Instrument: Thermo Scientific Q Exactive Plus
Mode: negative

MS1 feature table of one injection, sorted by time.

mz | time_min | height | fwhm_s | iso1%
88.9881 | 0.15 | 8.9e5 | 4 | 2
88.0041 | 0.15 | 1.3e5 | 37 | -
88.9881 | 0.22 | 7.5e5 | 7 | -
130.0874 | 0.25 | 8.8e4 | 27 | -
89.0245 | 0.35 | 8.7e5 | 8 | -
88.9881 | 0.36 | 6.1e5 | 2 | -
89.0245 | 0.40 | 8.8e5 | 7 | -
87.0088 | 0.40 | 1.6e5 | 13 | -
91.0037 | 0.40 | 1.4e5 | 10 | -
88.9881 | 0.44 | 7.2e5 | 2 | -
91.0037 | 0.49 | 1.3e5 | 3 | -
88.9882 | 0.50 | 6.1e5 | 2 | -
711.3422 | 0.61 | 1.3e5 | 2 | 39
275.9062 | 0.62 | 1.2e5 | 2 | -
175.9688 | 0.63 | 7.1e5 | 6 | -
403.9303 | 0.64 | 1.9e5 | 4 | -
286.9053 | 0.64 | 9.1e4 | 4 | -
148.9497 | 0.64 | 9.0e4 | 5 | -
261.9544 | 0.64 | 8.0e4 | 4 | -
844.9098 | 0.65 | 5.8e5 | 3 | 69
958.8781 | 0.65 | 4.3e5 | 3 | 80
672.8906 | 0.65 | 3.8e5 | 3 | 100
729.3818 | 0.65 | 3.5e5 | 3 | -
901.9027 | 0.65 | 2.7e5 | 3 | 69
262.9304 | 0.65 | 2.4e5 | 5 | -
773.8954 | 0.65 | 1.9e5 | 3 | -
601.9029 | 0.65 | 1.7e5 | 3 | -
1074.8385 | 0.65 | 1.7e5 | 3 | -
675.8900 | 0.65 | 1.4e5 | 3 | -
162.9804 | 0.65 | 1.4e5 | 4 | -
541.9009 | 0.65 | 1.3e5 | 3 | -
264.9276 | 0.65 | 1.0e5 | 4 | -
728.8805 | 0.67 | 9.2e5 | 4 | -
744.8580 | 0.67 | 9.1e5 | 2 | -
602.8829 | 0.67 | 8.6e5 | 3 | -
358.9447 | 0.67 | 8.5e5 | 4 | -
632.8764 | 0.67 | 7.7e5 | 3 | -
115.9894 | 0.67 | 6.9e5 | 5 | -
131.9845 | 0.67 | 6.2e5 | 5 | -
488.9025 | 0.67 | 6.1e5 | 3 | -
860.8880 | 0.67 | 5.7e5 | 2 | -
604.8810 | 0.67 | 5.3e5 | 3 | -
737.8702 | 0.67 | 5.1e5 | 2 | 128
795.8829 | 0.67 | 4.9e5 | 2 | 46
843.9109 | 0.67 | 4.8e5 | 3 | -
730.3808 | 0.67 | 4.7e5 | 3 | -
731.3806 | 0.67 | 4.3e5 | 3 | 48
359.9456 | 0.67 | 4.1e5 | 3 | -
680.8798 | 0.67 | 3.8e5 | 2 | -
786.8936 | 0.67 | 3.6e5 | 3 | 88
97.4389 | 0.67 | 3.6e5 | 3 | -
681.8787 | 0.67 | 3.5e5 | 2 | 119
842.9098 | 0.67 | 3.4e5 | 3 | -
794.8835 | 0.67 | 3.4e5 | 2 | -
975.8563 | 0.67 | 3.4e5 | 2 | -
702.8847 | 0.67 | 3.2e5 | 3 | 58
851.9001 | 0.67 | 3.1e5 | 2 | -
909.8927 | 0.67 | 3.0e5 | 2 | 90
852.8997 | 0.67 | 3.0e5 | 2 | 66
797.3826 | 0.67 | 2.9e5 | 2 | -
360.9415 | 0.67 | 2.9e5 | 4 | -
86.9938 | 0.67 | 2.7e5 | 5 | -
672.3913 | 0.67 | 2.6e5 | 3 | -
560.9089 | 0.67 | 2.6e5 | 4 | -
917.8809 | 0.67 | 2.5e5 | 2 | -
701.8868 | 0.67 | 2.5e5 | 3 | -
700.8842 | 0.67 | 2.4e5 | 7 | -
966.8684 | 0.67 | 2.4e5 | 2 | 75
680.3804 | 0.67 | 2.4e5 | 2 | -
1089.8209 | 0.67 | 2.3e5 | 2 | -
559.9108 | 0.67 | 2.2e5 | 3 | -
781.8832 | 0.67 | 2.1e5 | 2 | -
178.9492 | 0.67 | 2.1e5 | 4 | -
860.3889 | 0.67 | 2.0e5 | 2 | -
156.9630 | 0.67 | 2.0e5 | 5 | -
911.3926 | 0.67 | 1.9e5 | 3 | -
426.9188 | 0.67 | 1.9e5 | 3 | -
540.8995 | 0.67 | 1.9e5 | 3 | -
957.8793 | 0.67 | 1.9e5 | 3 | -
542.8978 | 0.67 | 1.8e5 | 3 | -
816.8885 | 0.67 | 1.7e5 | 3 | -
965.8667 | 0.67 | 1.7e5 | 3 | -
844.4110 | 0.67 | 1.6e5 | 3 | -
616.3995 | 0.67 | 1.6e5 | 3 | -
671.8903 | 0.67 | 1.6e5 | 3 | -
956.8770 | 0.67 | 1.4e5 | 3 | -
749.8782 | 0.67 | 1.4e5 | 2 | -
794.3830 | 0.67 | 1.4e5 | 3 | -
270.9435 | 0.67 | 1.3e5 | 3 | -
428.9169 | 0.67 | 1.3e5 | 3 | -
1023.8582 | 0.67 | 1.3e5 | 2 | 130
773.3949 | 0.67 | 1.2e5 | 3 | -
838.3993 | 0.67 | 1.1e5 | 2 | -
146.9613 | 0.68 | 5.4e5 | 4 | -
102.9887 | 0.68 | 4.0e5 | 5 | -
312.9033 | 0.68 | 3.3e5 | 4 | -
534.8726 | 0.68 | 3.0e5 | 3 | -
314.9002 | 0.68 | 2.8e5 | 4 | -
292.9299 | 0.68 | 1.8e5 | 3 | -
305.9270 | 0.68 | 1.4e5 | 3 | -
275.0565 | 0.69 | 7.6e5 | 2 | -
239.1151 | 0.71 | 8.5e5 | 2 | -
217.1195 | 0.71 | 8.3e5 | 2 | -
340.9466 | 0.71 | 4.7e5 | 4 | -
255.0754 | 0.72 | 3.3e5 | 3 | -
241.0921 | 0.73 | 5.8e5 | 3 | -
313.0211 | 0.73 | 1.7e5 | 5 | -
203.1039 | 0.75 | 4.8e5 | 8 | -
284.1254 | 0.75 | 3.9e5 | 4 | -
317.1467 | 0.75 | 3.1e5 | 5 | -
303.1199 | 0.76 | 7.0e5 | 6 | -
104.9539 | 0.76 | 6.9e5 | 5 | -
222.0621 | 0.76 | 6.2e5 | 5 | -
334.1258 | 0.76 | 6.1e5 | 4 | -
178.0723 | 0.76 | 5.4e5 | 3 | -
161.0569 | 0.76 | 3.9e5 | 4 | -
113.0356 | 0.76 | 3.8e5 | 7 | -
239.0168 | 0.76 | 3.3e5 | 5 | -
120.9278 | 0.76 | 3.2e5 | 4 | -
199.9373 | 0.77 | 8.7e5 | 2 | -
162.0409 | 0.77 | 8.4e5 | 5 | -
225.9868 | 0.77 | 7.1e5 | 3 | -
243.9572 | 0.77 | 7.1e5 | 3 | -
343.1278 | 0.77 | 5.8e5 | 3 | -
211.0337 | 0.77 | 5.6e5 | 2 | -
219.0623 | 0.77 | 5.4e5 | 4 | -
250.0934 | 0.77 | 4.6e5 | 4 | -
201.0520 | 0.77 | 4.4e5 | 7 | -
206.0671 | 0.77 | 3.5e5 | 5 | -
246.0733 | 0.77 | 2.7e5 | 4 | -
157.0620 | 0.77 | 2.3e5 | 3 | -
321.1308 | 0.77 | 2.1e5 | 3 | -
527.0891 | 0.78 | 8.4e5 | 5 | 22
250.9943 | 0.78 | 8.2e5 | 4 | -
354.1521 | 0.78 | 7.7e5 | 4 | -
168.9813 | 0.78 | 7.0e5 | 5 | -
125.9909 | 0.78 | 7.0e5 | 3 | -
580.1651 | 0.78 | 6.6e5 | 2 | -
196.0288 | 0.78 | 6.6e5 | 3 | -
168.9438 | 0.78 | 6.4e5 | 3 | -
266.9681 | 0.78 | 6.1e5 | 3 | -
474.1468 | 0.78 | 4.4e5 | 3 | -
258.0386 | 0.78 | 3.8e5 | 3 | -
305.0646 | 0.78 | 3.7e5 | 4 | -
294.0834 | 0.78 | 3.3e5 | 7 | -
259.9310 | 0.78 | 2.8e5 | 3 | -
318.1307 | 0.78 | 2.5e5 | 8 | -
209.0303 | 0.78 | 2.2e5 | 3 | -
467.1081 | 0.80 | 8.2e5 | 3 | -
501.1460 | 0.80 | 6.3e5 | 7 | -
234.0259 | 0.80 | 5.8e5 | 3 | -
219.0986 | 0.80 | 5.0e5 | 3 | -
182.9970 | 0.80 | 4.7e5 | 3 | -
488.1624 | 0.80 | 4.6e5 | 5 | -
267.0838 | 0.80 | 4.1e5 | 5 | -
274.1047 | 0.80 | 4.1e5 | 5 | -
252.9909 | 0.80 | 3.9e5 | 3 | -
231.0281 | 0.80 | 3.8e5 | 3 | -
229.0468 | 0.80 | 3.6e5 | 7 | -
181.0713 | 0.80 | 2.9e5 | 6 | -
468.1860 | 0.80 | 2.6e5 | 3 | -
311.1098 | 0.80 | 2.0e5 | 3 | -
91.0037 | 0.80 | 1.6e5 | 18 | -
360.1430 | 0.81 | 9.1e5 | 2 | -
344.0752 | 0.81 | 7.6e5 | 3 | -
529.1888 | 0.81 | 7.1e5 | 3 | -
315.0939 | 0.81 | 6.3e5 | 4 | -
215.0674 | 0.81 | 6.2e5 | 4 | -
507.1501 | 0.81 | 5.5e5 | 3 | -
508.1345 | 0.81 | 5.5e5 | 3 | -
190.1085 | 0.81 | 4.8e5 | 4 | -
325.0780 | 0.81 | 4.7e5 | 4 | -
287.0536 | 0.81 | 4.6e5 | 4 | -
359.1205 | 0.81 | 3.8e5 | 6 | -
361.0909 | 0.81 | 3.5e5 | 5 | -
541.1355 | 0.81 | 3.2e5 | 3 | -
214.0336 | 0.81 | 3.0e5 | 4 | -
217.0831 | 0.82 | 9.4e5 | 4 | -
100.0403 | 0.82 | 9.2e5 | 3 | -
398.1304 | 0.82 | 9.2e5 | 3 | -
805.2493 | 0.82 | 9.1e5 | 3 | -
140.9864 | 0.82 | 9.0e5 | 4 | -
285.0833 | 0.82 | 4.7e5 | 5 | -
375.0702 | 0.82 | 4.7e5 | 5 | -
244.0939 | 0.82 | 4.3e5 | 3 | -
337.0779 | 0.82 | 3.5e5 | 3 | -
252.0546 | 0.82 | 3.1e5 | 6 | -
396.1149 | 0.82 | 3.0e5 | 5 | -
264.0725 | 0.82 | 2.7e5 | 6 | -
221.0668 | 0.83 | 9.2e5 | 5 | -
430.1579 | 0.83 | 9.0e5 | 3 | -
357.1042 | 0.83 | 8.9e5 | 6 | -
173.0932 | 0.83 | 7.1e5 | 7 | -
185.0569 | 0.83 | 6.6e5 | 5 | -
329.1094 | 0.83 | 5.7e5 | 3 | -
173.0569 | 0.83 | 5.4e5 | 5 | -
339.0937 | 0.83 | 5.4e5 | 4 | -
359.0752 | 0.83 | 5.0e5 | 5 | -
299.0987 | 0.83 | 5.0e5 | 4 | -
262.0569 | 0.83 | 4.9e5 | 4 | -
242.0782 | 0.83 | 4.9e5 | 7 | -
385.0991 | 0.83 | 4.8e5 | 4 | -
305.1355 | 0.83 | 4.5e5 | 4 | -
318.0943 | 0.83 | 4.0e5 | 4 | -
224.0237 | 0.83 | 4.0e5 | 3 | -
265.0566 | 0.83 | 3.6e5 | 4 | -
503.1621 | 0.83 | 3.4e5 | 8 | -
519.1569 | 0.83 | 2.9e5 | 3 | -
301.1043 | 0.83 | 2.7e5 | 4 | -
281.0881 | 0.83 | 2.7e5 | 8 | -
286.0685 | 0.83 | 2.3e5 | 7 | -
231.0988 | 0.85 | 9.3e5 | 4 | -
322.1145 | 0.85 | 9.1e5 | 2 | -
227.0673 | 0.85 | 9.1e5 | 3 | -
204.0515 | 0.85 | 8.9e5 | 6 | -
289.0688 | 0.85 | 8.8e5 | 5 | -
130.0510 | 0.85 | 8.5e5 | 8 | -
354.1046 | 0.85 | 8.4e5 | 4 | -
187.0726 | 0.85 | 8.2e5 | 2 | -
515.1256 | 0.85 | 8.2e5 | 3 | -
245.0779 | 0.85 | 7.5e5 | 2 | -
201.0882 | 0.85 | 7.5e5 | 3 | -
280.1039 | 0.85 | 7.2e5 | 3 | -
705.2459 | 0.85 | 7.1e5 | 2 | -
200.0566 | 0.85 | 7.0e5 | 8 | -
114.0560 | 0.85 | 7.0e5 | 4 | -
159.0299 | 0.85 | 6.8e5 | 7 | -
85.0294 | 0.85 | 6.7e5 | 4 | -
246.0621 | 0.85 | 6.6e5 | 2 | -
164.0647 | 0.85 | 6.4e5 | 2 | -
591.1777 | 0.85 | 6.1e5 | 2 | -
607.2093 | 0.85 | 6.0e5 | 2 | -
280.0498 | 0.85 | 6.0e5 | 3 | -
323.0987 | 0.85 | 5.8e5 | 2 | -
219.0512 | 0.85 | 5.6e5 | 4 | -
180.0529 | 0.85 | 5.6e5 | 2 | -
319.1147 | 0.85 | 5.6e5 | 5 | -
300.0855 | 0.85 | 5.6e5 | 6 | -
160.0439 | 0.85 | 5.6e5 | 2 | -
173.0456 | 0.85 | 5.5e5 | 7 | -
317.0993 | 0.85 | 5.4e5 | 2 | -
158.0459 | 0.85 | 5.3e5 | 6 | -
260.0237 | 0.85 | 5.3e5 | 2 | -
282.0843 | 0.85 | 5.2e5 | 5 | -
189.0043 | 0.85 | 5.2e5 | 3 | -
112.0404 | 0.85 | 5.1e5 | 2 | -
311.0987 | 0.85 | 5.0e5 | 3 | -
217.1194 | 0.85 | 4.8e5 | 2 | -
152.0354 | 0.85 | 4.7e5 | 2 | -
190.0181 | 0.85 | 4.7e5 | 2 | -
442.1567 | 0.85 | 4.7e5 | 3 | -
588.2145 | 0.85 | 4.6e5 | 2 | -
328.1070 | 0.85 | 4.2e5 | 3 | -
230.0671 | 0.85 | 4.0e5 | 4 | -
144.0666 | 0.85 | 4.0e5 | 6 | -
289.1406 | 0.85 | 3.8e5 | 3 | -
350.1096 | 0.85 | 3.6e5 | 2 | -
176.0646 | 0.85 | 3.5e5 | 4 | -
262.0935 | 0.85 | 3.4e5 | 2 | -
232.0827 | 0.85 | 3.4e5 | 3 | -
365.0743 | 0.85 | 3.4e5 | 4 | -
170.0460 | 0.85 | 3.3e5 | 8 | -
181.0178 | 0.85 | 3.2e5 | 2 | -
248.0777 | 0.85 | 3.1e5 | 4 | -
601.1263 | 0.85 | 3.1e5 | 2 | -
264.1091 | 0.85 | 3.1e5 | 8 | -
309.0832 | 0.85 | 3.1e5 | 5 | -
195.0336 | 0.85 | 2.9e5 | 3 | -
185.0931 | 0.85 | 2.8e5 | 4 | -
273.1459 | 0.85 | 2.7e5 | 3 | -
409.1468 | 0.85 | 2.7e5 | 4 | -
233.0669 | 0.85 | 2.6e5 | 3 | -
116.0353 | 0.85 | 2.5e5 | 5 | -
349.1255 | 0.85 | 2.5e5 | 3 | -
234.0984 | 0.85 | 2.5e5 | 3 | -
430.1209 | 0.85 | 2.2e5 | 3 | -
215.0563 | 0.85 | 2.1e5 | 3 | -
94.0298 | 0.85 | 1.9e5 | 8 | -
303.0494 | 0.85 | 1.8e5 | 6 | -
324.0937 | 0.86 | 5.6e5 | 5 | -
223.0285 | 0.86 | 4.8e5 | 3 | -
205.0718 | 0.86 | 4.8e5 | 5 | -
292.1404 | 0.86 | 2.9e5 | 5 | -
185.0457 | 0.87 | 4.9e5 | 4 | -
357.0766 | 0.87 | 4.2e5 | 5 | -
218.0335 | 0.87 | 3.0e5 | 4 | -
237.0076 | 0.87 | 2.2e5 | 5 | -
181.0368 | 0.87 | 1.6e5 | 5 | -
354.1410 | 0.88 | 6.2e5 | 3 | -
313.1142 | 0.88 | 4.7e5 | 3 | -
158.9786 | 0.88 | 3.1e5 | 3 | -
277.0600 | 0.88 | 2.8e5 | 6 | -
142.0509 | 0.90 | 4.7e5 | 8 | -
241.0833 | 0.90 | 3.0e5 | 10 | -
194.0494 | 0.90 | 2.1e5 | 7 | -
333.0764 | 0.90 | 1.7e5 | 5 | -
171.0300 | 0.90 | 1.4e5 | 7 | -
279.0568 | 0.90 | 1.3e5 | 5 | -
201.0397 | 0.90 | 9.4e4 | 7 | -
185.0098 | 0.91 | 7.3e5 | 2 | -
174.9780 | 0.91 | 6.7e5 | 5 | -
187.0249 | 0.91 | 6.1e5 | 3 | -
315.1451 | 0.91 | 5.9e5 | 6 | 28
230.0130 | 0.91 | 5.3e5 | 3 | -
190.9520 | 0.91 | 4.3e5 | 5 | -
179.0021 | 0.91 | 3.9e5 | 5 | -
122.0247 | 0.91 | 3.2e5 | 10 | -
184.9944 | 0.91 | 3.2e5 | 13 | -
289.0332 | 0.91 | 2.9e5 | 4 | -
200.9809 | 0.91 | 2.5e5 | 11 | -
186.0773 | 0.91 | 2.4e5 | 5 | -
273.0595 | 0.91 | 2.4e5 | 5 | -
214.0723 | 0.91 | 1.9e5 | 6 | -
211.0725 | 0.91 | 1.8e5 | 8 | -
222.9649 | 0.91 | 1.5e5 | 2 | -
192.9491 | 0.91 | 1.5e5 | 5 | -
297.0828 | 0.92 | 9.0e5 | 6 | 11
500.1622 | 0.92 | 3.9e5 | 6 | -
303.0124 | 0.92 | 3.4e5 | 5 | -
517.1777 | 0.92 | 3.3e5 | 5 | 26
459.1356 | 0.92 | 3.2e5 | 6 | -
287.0386 | 0.92 | 2.7e5 | 4 | -
302.0282 | 0.92 | 2.3e5 | 6 | -
288.0127 | 0.92 | 2.0e5 | 6 | -
310.9577 | 0.92 | 1.7e5 | 6 | -
286.0538 | 0.92 | 1.6e5 | 6 | -
358.0549 | 0.92 | 1.5e5 | 5 | -
203.0565 | 0.92 | 1.4e5 | 7 | -
247.0398 | 0.92 | 1.4e5 | 5 | -
441.1246 | 0.92 | 1.4e5 | 5 | -
262.0391 | 0.92 | 1.3e5 | 5 | -
439.1091 | 0.92 | 1.2e5 | 5 | -
346.9343 | 0.92 | 1.2e5 | 5 | -
308.1548 | 0.92 | 1.1e5 | 8 | -
303.0707 | 0.92 | 9.9e4 | 5 | -
319.0442 | 0.92 | 9.7e4 | 4 | -
300.9970 | 0.92 | 9.2e4 | 5 | -
103.0401 | 0.94 | 5.3e5 | 9 | -
188.0930 | 0.94 | 5.0e5 | 6 | -
287.0887 | 0.94 | 4.8e5 | 11 | -
157.0506 | 0.94 | 4.5e5 | 8 | -
125.0355 | 0.94 | 3.4e5 | 8 | -
428.9845 | 0.94 | 3.4e5 | 5 | -
359.1097 | 0.94 | 3.2e5 | 6 | -
288.9969 | 0.94 | 2.9e5 | 6 | -
294.9834 | 0.94 | 2.3e5 | 6 | -
236.9688 | 0.94 | 2.2e5 | 6 | -
243.0511 | 0.94 | 2.1e5 | 7 | -
252.9428 | 0.94 | 2.1e5 | 8 | -
272.0389 | 0.94 | 2.0e5 | 5 | -
269.0531 | 0.94 | 1.8e5 | 4 | -
380.1563 | 0.94 | 1.6e5 | 5 | -
223.0648 | 0.94 | 1.5e5 | 6 | -
330.9605 | 0.94 | 1.4e5 | 4 | -
278.9974 | 0.94 | 1.2e5 | 5 | -
294.9712 | 0.94 | 1.2e5 | 6 | -
116.0071 | 0.94 | 1.2e5 | 3 | -
305.0283 | 0.94 | 1.1e5 | 5 | -
279.0098 | 0.94 | 1.1e5 | 5 | -
344.0388 | 0.94 | 9.5e4 | 4 | -
349.0180 | 0.94 | 8.5e4 | 5 | -
375.0422 | 0.95 | 4.0e5 | 5 | -
413.0106 | 0.95 | 4.0e5 | 5 | -
183.0299 | 0.95 | 3.3e5 | 9 | -
261.0077 | 0.95 | 1.8e5 | 11 | -
218.0129 | 0.95 | 1.6e5 | 7 | -
397.0362 | 0.95 | 1.5e5 | 5 | -
238.0584 | 0.95 | 1.4e5 | 5 | -
235.0283 | 0.95 | 1.2e5 | 7 | -
621.1878 | 0.95 | 1.0e5 | 6 | -
169.0144 | 0.95 | 1.0e5 | 7 | -
469.2039 | 0.95 | 9.6e4 | 8 | -
175.0360 | 0.95 | 9.2e4 | 2 | -
116.8845 | 0.96 | 5.5e5 | 5 | -
257.0156 | 0.96 | 3.4e5 | 6 | -
184.0616 | 0.96 | 2.6e5 | 7 | -
288.9655 | 0.96 | 2.2e5 | 7 | -
116.7068 | 0.96 | 1.6e5 | 4 | -
259.1300 | 0.96 | 1.3e5 | 6 | -
472.1579 | 0.96 | 1.3e5 | 7 | -
179.0386 | 0.96 | 1.1e5 | 7 | -
185.0067 | 0.97 | 3.8e5 | 11 | -
277.0865 | 0.97 | 2.3e5 | 7 | -
153.0322 | 0.97 | 8.6e4 | 4 | -
217.9709 | 0.99 | 1.7e5 | 11 | -
296.9735 | 0.99 | 1.3e5 | 6 | -
287.9576 | 1.00 | 9.9e4 | 7 | -
160.0075 | 1.00 | 8.9e4 | 6 | -
225.0882 | 1.00 | 8.8e4 | 7 | -
206.9154 | 1.00 | 8.0e4 | 6 | -
224.9522 | 1.01 | 1.4e5 | 7 | -
207.0875 | 1.01 | 8.2e4 | 4 | -
117.0555 | 1.02 | 2.8e5 | 7 | -
216.9442 | 1.02 | 1.8e5 | 11 | -
218.1036 | 1.02 | 9.9e4 | 12 | -
164.0718 | 1.03 | 9.2e5 | 6 | 9
201.9971 | 1.05 | 2.6e5 | 15 | -
128.9596 | 1.07 | 4.1e5 | 9 | -
174.9562 | 1.07 | 8.4e4 | 13 | -
158.9786 | 1.08 | 5.1e5 | 4 | 13
